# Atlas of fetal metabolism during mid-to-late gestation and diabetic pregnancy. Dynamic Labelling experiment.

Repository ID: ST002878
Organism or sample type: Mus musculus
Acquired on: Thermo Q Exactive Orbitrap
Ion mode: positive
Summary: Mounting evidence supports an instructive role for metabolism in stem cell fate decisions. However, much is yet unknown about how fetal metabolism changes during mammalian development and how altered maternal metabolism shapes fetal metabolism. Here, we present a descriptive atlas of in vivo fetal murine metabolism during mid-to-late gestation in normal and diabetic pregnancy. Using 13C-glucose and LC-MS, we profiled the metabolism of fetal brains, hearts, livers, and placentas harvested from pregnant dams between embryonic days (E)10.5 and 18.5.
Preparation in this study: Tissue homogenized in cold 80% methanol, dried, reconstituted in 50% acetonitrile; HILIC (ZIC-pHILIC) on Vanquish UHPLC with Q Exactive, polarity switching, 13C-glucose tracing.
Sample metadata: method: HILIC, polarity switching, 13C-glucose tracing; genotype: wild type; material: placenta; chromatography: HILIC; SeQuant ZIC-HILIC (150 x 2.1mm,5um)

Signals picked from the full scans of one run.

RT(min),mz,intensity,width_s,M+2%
5.26,256.1032,9.8e3,13,-
5.26,111.0442,9.4e3,36,-
5.26,406.1809,9.4e3,20,-
5.26,117.1026,8.6e3,26,-
5.26,203.0524,7.1e3,17,-
5.26,384.1859,4.6e3,20,-
5.31,204.1334,4.3e4,26,-
5.31,365.2060,4.0e4,50,-
5.31,74.0242,2.9e4,23,-
5.31,193.1332,2.4e4,46,-
5.31,156.0652,1.6e4,26,-
5.31,322.1858,1.1e4,17,-
5.31,96.0801,1.1e4,20,-
5.31,172.1522,1.0e4,43,-
5.31,216.0295,9.9e3,20,-
5.31,335.1953,9.6e3,30,-
5.31,292.1745,9.3e3,26,-
5.31,224.1272,7.6e3,23,-
5.31,167.1064,7.3e3,30,-
5.31,166.1072,6.2e3,20,-
5.38,222.0967,9.9e4,33,-
5.38,274.1389,9.3e4,26,-
5.38,267.0580,8.1e4,26,-
5.38,212.0840,6.3e4,40,-
5.38,154.0972,3.8e4,26,-
5.38,175.0710,3.4e4,23,-
5.38,294.1804,3.3e4,23,-
5.38,112.1083,3.1e4,43,-
5.38,158.0445,2.9e4,23,-
5.38,180.1015,2.6e4,30,-
5.38,313.1748,2.6e4,46,-
5.38,158.1537,1.6e4,43,-
5.38,245.0761,1.6e4,20,-
5.38,256.1284,1.6e4,13,-
5.38,212.1113,1.4e4,23,-
5.38,209.0553,1.3e4,20,-
5.38,280.1592,1.3e4,16,-
5.38,314.1458,7.8e3,26,-
5.38,88.0397,7.2e3,36,-
5.38,155.0449,6.6e3,17,-
5.38,122.0269,6.0e3,13,-
5.43,216.0976,5.8e4,26,-
5.43,81.0452,4.7e4,23,-
5.43,227.1133,4.2e4,30,-
5.43,174.0384,3.2e4,20,-
5.43,445.1372,1.8e4,33,-
5.43,356.2167,1.4e4,23,-
5.43,153.0535,1.4e4,33,-
5.43,192.0864,1.2e4,33,-
5.43,257.0736,1.2e4,17,-
5.43,144.1381,1.2e4,30,-
5.43,251.0539,1.1e4,23,-
5.43,220.1326,1.0e4,40,-
5.43,174.0758,9.9e3,26,-
5.43,103.0505,9.5e3,20,-
5.43,173.1363,8.0e3,33,-
5.43,226.1068,7.7e3,33,-
5.43,282.0825,6.1e3,17,-
5.43,129.1021,5.8e3,13,-
5.48,212.1053,6.0e4,36,-
5.48,213.0939,4.7e4,40,-
5.48,212.1083,2.9e4,20,-
5.48,230.1380,2.7e4,30,-
5.48,155.0102,2.5e4,20,-
5.48,217.1539,2.2e4,20,-
5.48,147.0762,2.2e4,33,-
5.48,96.0811,2.1e4,16,-
5.48,244.1108,1.8e4,20,-
5.48,278.1226,1.4e4,23,-
5.48,112.1178,1.3e4,30,-
5.48,238.0738,1.1e4,20,-
5.48,98.9845,1.1e4,20,-
5.48,435.2070,1.1e4,33,-
5.48,212.1274,8.7e3,20,-
5.48,340.0286,7.8e3,16,-
5.48,171.1377,7.3e3,26,-
5.48,174.0581,7.2e3,30,-
5.48,141.0909,6.4e3,26,-
5.48,108.0810,5.9e3,26,-
5.48,462.1443,5.3e3,17,-
5.53,70.0656,7.0e4,13,-
5.53,84.0813,5.4e4,26,-
5.53,162.0499,5.3e4,23,-
5.53,212.0863,5.0e4,26,-
5.53,109.0763,4.2e4,23,-
5.53,121.0317,3.8e4,26,-
5.53,288.2022,3.3e4,26,-
5.53,198.1234,3.2e4,26,-
5.53,196.0966,3.2e4,30,-
5.53,457.1893,2.9e4,40,-
5.53,200.1212,2.2e4,23,-
5.53,500.2954,2.1e4,23,-
5.53,171.0894,2.0e4,30,-
5.53,147.0472,1.7e4,19,-
5.53,185.1647,1.3e4,23,-
5.53,112.0759,1.3e4,43,-
5.53,373.1366,1.2e4,13,-
5.53,304.1746,1.1e4,17,-
5.53,196.0633,1.1e4,17,-
5.53,130.1225,1.0e4,30,-
5.53,434.0374,1.0e4,40,-
5.53,396.1670,1.0e4,20,-
5.53,391.2828,9.7e3,40,-
5.53,73.0784,9.1e3,16,-
5.59,86.0969,3.5e4,27,-
5.59,218.1132,2.8e4,23,-
5.59,215.1387,2.5e4,30,-
5.59,219.0971,2.1e4,23,-
5.59,262.0904,2.0e4,20,-
5.59,260.1961,2.0e4,23,-
5.59,98.0968,1.6e4,43,-
5.59,247.1282,1.3e4,26,-
5.59,150.0770,1.3e4,13,-
5.59,199.1691,1.2e4,40,-
5.59,164.0736,8.6e3,13,-
5.59,99.0444,5.8e3,23,-
5.64,252.1143,1.9e4,20,-
5.64,74.0970,1.3e4,40,-
5.64,230.1018,1.2e4,16,-
5.64,219.1739,1.2e4,40,-
5.64,371.0223,1.1e4,40,-
5.64,259.1281,9.7e3,16,-
5.64,209.0684,8.7e3,36,-
5.64,155.0813,8.0e3,26,-
5.64,100.1123,7.9e3,33,-
5.64,332.1438,7.9e3,13,-
5.64,225.1221,6.4e3,30,-
5.70,116.0762,9.3e4,17,-
5.70,116.0648,8.8e4,23,-
5.70,116.0634,6.4e4,17,-
5.70,116.0569,3.8e4,13,-
5.70,206.0443,1.9e4,13,-
5.70,89.0601,1.2e4,40,-
5.70,143.0394,9.5e3,36,-
5.75,95.0607,6.6e4,36,-
5.75,116.0840,3.8e4,17,-
5.75,378.1318,2.7e4,46,-
5.75,188.0915,2.7e4,26,-
5.75,498.2790,2.2e4,17,-
5.75,112.1068,1.6e4,13,-
5.75,787.1629,1.6e4,17,-
5.75,212.1215,1.6e4,23,-
5.75,125.0710,1.5e4,37,-
5.75,256.0477,1.5e4,13,-
5.75,243.1332,1.1e4,36,-
5.81,206.1020,9.9e4,27,-
5.81,90.0918,5.7e4,65,-
5.81,322.0538,4.4e4,17,-
5.81,210.0427,2.1e4,13,-
5.81,262.0678,1.0e4,20,-
5.87,327.1575,9.4e4,23,-
5.87,166.0858,6.6e4,13,-
5.87,126.0912,3.6e4,23,-
5.87,205.0857,2.6e4,50,-
5.87,81.0175,2.4e4,46,-
5.92,88.0761,8.5e4,26,-
5.92,786.1610,6.1e4,26,-
5.92,117.0771,3.7e4,20,-
6.47,87.0445,9.0e4,22,-
6.47,192.1227,8.8e4,13,-
6.47,144.0654,8.6e4,35,-
6.47,302.0700,7.8e4,10,-
6.47,95.0859,7.5e4,44,-
6.47,145.0493,7.3e4,35,-
6.47,334.1388,7.0e4,10,-
6.47,204.0864,6.9e4,26,-
6.47,210.0969,6.0e4,10,-
6.47,111.0443,5.3e4,10,-
6.47,384.1489,5.3e4,32,-
6.47,222.0968,4.9e4,29,-
6.47,344.0902,4.9e4,10,-
6.47,142.0861,3.8e4,32,-
6.47,246.1329,3.7e4,10,-
6.47,234.1079,3.6e4,16,-
6.47,309.0413,3.4e4,13,-
6.47,122.0812,2.8e4,32,-
6.53,203.0150,8.2e4,13,-
6.53,127.0503,7.1e4,16,-
6.53,204.0977,5.6e4,16,-
6.53,270.1191,4.5e4,16,-
6.53,280.1385,2.3e4,13,-
6.53,275.1344,2.1e4,13,-
6.53,136.0616,1.9e4,29,-
6.53,143.0815,1.7e4,22,-
6.53,186.2214,1.3e4,26,-
6.53,158.1175,1.3e4,28,-
6.53,109.0763,1.1e4,26,-
6.53,80.0500,1.1e4,26,-
6.53,100.0397,9.2e3,19,-
6.58,183.0434,2.1e4,19,-
6.58,118.0653,2.0e4,28,-
6.58,270.1272,1.8e4,22,-
6.58,133.0318,1.3e4,13,-
6.58,122.0964,1.3e4,28,-
6.58,141.0909,1.2e4,22,-
6.58,283.1647,1.0e4,19,-
6.58,89.0602,8.1e3,22,-
6.63,406.1309,9.6e4,22,-
6.63,219.0972,4.2e4,22,-
6.63,144.9820,4.0e4,28,-
6.63,116.1436,1.8e4,16,-
6.63,193.0816,1.4e4,19,-
6.63,220.1328,1.2e4,22,-
6.68,255.1173,9.4e4,16,-
6.68,280.1092,7.7e4,16,-
6.68,286.1391,6.0e4,22,-
6.68,320.0734,4.9e4,16,-
6.68,322.1060,4.4e4,19,-
6.68,164.0292,4.2e4,16,-
6.68,290.0630,4.1e4,13,-
6.68,277.0994,2.9e4,13,-
6.68,349.1168,2.8e4,16,-
6.68,257.1242,2.5e4,16,-
6.68,201.0155,2.2e4,19,-
6.68,146.9802,2.0e4,25,-
6.68,212.0768,2.0e4,13,-
6.68,113.1093,1.8e4,26,-
6.68,187.0601,1.7e4,26,-
6.68,223.0922,1.7e4,16,-
6.68,206.1023,1.5e4,19,-
6.68,116.1072,1.4e4,26,-
6.68,117.0660,1.4e4,26,-
6.68,422.1047,1.4e4,16,-
6.68,163.0793,1.2e4,22,-
6.68,565.1626,1.1e4,13,-
6.68,110.0603,1.0e4,16,-
6.68,137.1324,9.8e3,16,-
6.68,151.0963,7.9e3,13,-
6.68,159.1128,7.6e3,16,-
6.68,216.0977,6.9e3,16,-
6.74,216.0862,1.0e5,19,-
6.74,212.0864,1.0e5,28,-
6.74,240.1168,7.3e4,19,-
6.74,132.1020,5.0e4,38,-
6.74,246.0967,4.0e4,22,-
6.74,120.0691,3.6e4,13,-
6.74,212.1084,3.4e4,22,-
6.74,205.1183,3.1e4,19,-
6.74,237.1070,3.0e4,16,-
6.74,574.0931,3.0e4,13,-
6.74,198.0426,2.6e4,16,-
6.74,330.0578,2.6e4,13,-
6.74,351.1575,2.4e4,16,-
6.74,332.0742,2.3e4,19,-
6.74,222.1064,2.1e4,13,-
6.74,188.0916,2.0e4,26,-
6.74,285.1278,1.9e4,16,-
6.74,366.1386,1.8e4,28,-
6.74,287.1344,1.7e4,13,-
6.74,385.0024,1.5e4,19,-
6.74,109.0651,1.2e4,22,-
6.74,178.0708,1.2e4,13,-
6.74,74.0970,1.2e4,26,-
6.74,474.2543,1.1e4,13,-
6.74,195.0875,1.1e4,19,-
6.79,212.1057,9.7e4,26,-
6.79,121.0285,8.1e4,13,-
6.79,256.0810,7.9e4,13,-
6.79,124.0870,6.1e4,32,-
6.79,174.0760,5.8e4,16,-
6.79,167.0337,5.0e4,13,-
6.79,121.0627,5.0e4,13,-
6.79,223.0806,4.9e4,28,-
6.79,197.0442,4.9e4,13,-
6.79,663.1809,4.9e4,13,-
6.79,520.1430,4.6e4,16,-
6.79,354.0761,4.6e4,19,-
6.79,313.1426,3.4e4,35,-
6.79,215.0548,3.3e4,13,-
6.79,232.0810,3.2e4,13,-
6.79,308.1139,3.1e4,13,-
6.79,151.0388,2.9e4,13,-
6.79,173.0919,2.8e4,13,-
6.79,179.0336,2.3e4,16,-
6.79,174.1122,2.1e4,22,-
6.79,227.1023,2.0e4,26,-
6.79,102.0580,1.9e4,19,-
6.79,125.0709,1.9e4,16,-
6.79,315.0790,1.8e4,22,-
6.79,272.1244,1.6e4,28,-
6.79,359.1550,1.2e4,13,-
6.79,131.1623,1.2e4,19,-
6.79,245.1492,1.2e4,19,-
6.79,114.1189,9.8e3,26,-
6.79,360.1388,9.2e3,22,-
6.85,488.1768,5.2e4,12,-
6.85,401.2132,4.8e4,25,-
6.85,97.0288,4.0e4,29,-
6.85,176.0915,4.0e4,12,-
6.85,146.0810,3.7e4,19,-
6.85,161.0920,3.6e4,12,-
6.85,141.1133,2.0e4,26,-
6.85,168.0960,1.8e4,26,-
6.85,204.0438,1.8e4,28,-
6.85,169.0494,1.6e4,26,-
6.90,294.1174,1.0e5,12,-
6.90,112.0871,9.7e4,25,-
6.90,355.0672,7.5e4,9,-
6.90,307.0252,7.4e4,12,-
6.90,174.0871,7.3e4,15,-
6.90,252.1439,7.1e4,25,-
6.90,83.0609,5.5e4,37,-
6.90,810.1309,5.4e4,12,-
6.90,302.0700,5.2e4,19,-
6.90,109.1014,5.0e4,484,-
6.90,102.1280,4.9e4,16,-
6.90,324.1486,4.6e4,12,-
6.90,202.1798,3.4e4,35,-
6.90,209.0725,2.9e4,12,-
6.95,114.0550,1.0e5,18,-
6.95,95.0608,1.0e5,47,-
6.95,219.1336,9.3e4,16,-
6.95,111.0555,8.2e4,28,-
6.95,338.1810,6.2e4,16,-
6.95,86.0951,5.2e4,9,-
7.00,445.1617,1.0e5,21,-
7.00,469.1966,6.0e4,28,-
7.00,106.0865,5.7e4,15,-
7.00,316.1147,5.4e4,12,-
7.00,292.1546,4.3e4,18,-
7.05,132.0976,8.1e4,18,-
7.05,452.1776,6.6e4,18,-
7.05,465.0975,5.4e4,15,-
7.05,110.0687,5.1e4,15,-
7.05,231.1445,3.9e4,19,-
7.10,86.0959,1.0e5,24,-
7.10,503.0602,7.4e4,21,-
7.10,590.1114,5.2e4,12,-
7.10,98.9846,4.6e4,25,-
7.15,98.9834,1.0e5,24,-
7.15,291.1181,7.9e4,24,-
7.15,87.0791,7.4e4,25,-
7.20,72.0557,8.8e4,18,-
7.20,71.0727,7.5e4,24,-
7.20,71.0716,5.4e4,15,-
7.20,98.9817,5.1e4,22,-
7.20,231.0931,4.8e4,22,-
7.20,774.0765,3.7e4,25,-
7.20,91.0544,2.9e4,101,-
7.25,127.0326,9.7e4,22,-
7.25,666.1276,6.7e4,12,-
7.25,487.1968,6.5e4,15,-
7.25,273.0180,5.3e4,28,-
7.31,150.0860,8.1e4,10,-
7.31,523.0462,6.7e4,28,-
7.31,485.0696,5.4e4,13,-
7.31,775.0696,4.9e4,21,-
7.31,278.0993,4.8e4,10,-
7.31,112.0230,3.7e4,16,-
7.36,217.1291,9.8e4,22,-
7.36,92.0168,8.6e4,22,-
7.36,116.0344,5.3e4,35,-
7.36,155.0425,3.2e4,22,-
7.36,225.1229,2.9e4,22,-
7.42,169.0581,8.3e4,16,-
7.42,370.0513,6.6e4,13,-
7.42,367.1489,4.4e4,19,-
7.42,360.1045,3.5e4,25,-
7.42,97.0277,2.8e4,25,-
7.42,695.1309,2.6e4,19,-
7.42,338.1550,2.4e4,19,-
7.47,170.0574,1.0e5,31,-
7.47,131.0470,9.9e4,22,-
7.47,524.0565,7.2e4,19,-
7.47,686.0961,6.3e4,9,-
7.47,428.0355,6.0e4,29,-
7.47,358.1633,4.9e4,19,-
7.47,177.1231,3.9e4,16,-
7.47,128.0818,2.6e4,13,-
7.47,112.1080,2.1e4,60,-
7.47,127.0389,1.7e4,35,-
7.47,314.1455,1.3e4,19,-
7.47,136.0556,1.2e4,22,-
7.47,113.1091,1.2e4,35,-
7.47,366.2089,8.8e3,22,-
7.52,951.1820,9.6e4,25,16
7.52,434.1426,8.3e4,13,-
7.52,295.1127,7.3e4,28,-
7.52,112.0395,3.4e4,22,-
7.52,940.7823,2.9e4,19,-
7.52,147.0879,2.4e4,13,-
7.52,855.6234,1.7e4,16,-
7.52,301.1333,1.5e4,19,-
7.52,957.2009,1.5e4,19,-
7.52,137.0959,1.2e4,44,-
7.52,73.9013,1.2e4,19,-
7.57,581.1609,1.0e5,9,-
7.57,278.1242,8.0e4,19,-
7.57,458.1603,6.5e4,9,-
7.57,170.0390,5.9e4,32,-
7.57,102.1281,5.8e4,19,-
7.57,293.0904,5.3e4,16,-
7.57,613.1746,4.9e4,9,-
7.57,420.1272,4.0e4,13,-
7.57,121.0284,3.7e4,16,-
7.57,197.0443,3.5e4,13,-
7.57,291.0836,3.3e4,13,-
7.57,127.0865,3.2e4,22,-
7.57,296.0900,2.8e4,19,-
7.57,215.0546,2.8e4,16,-
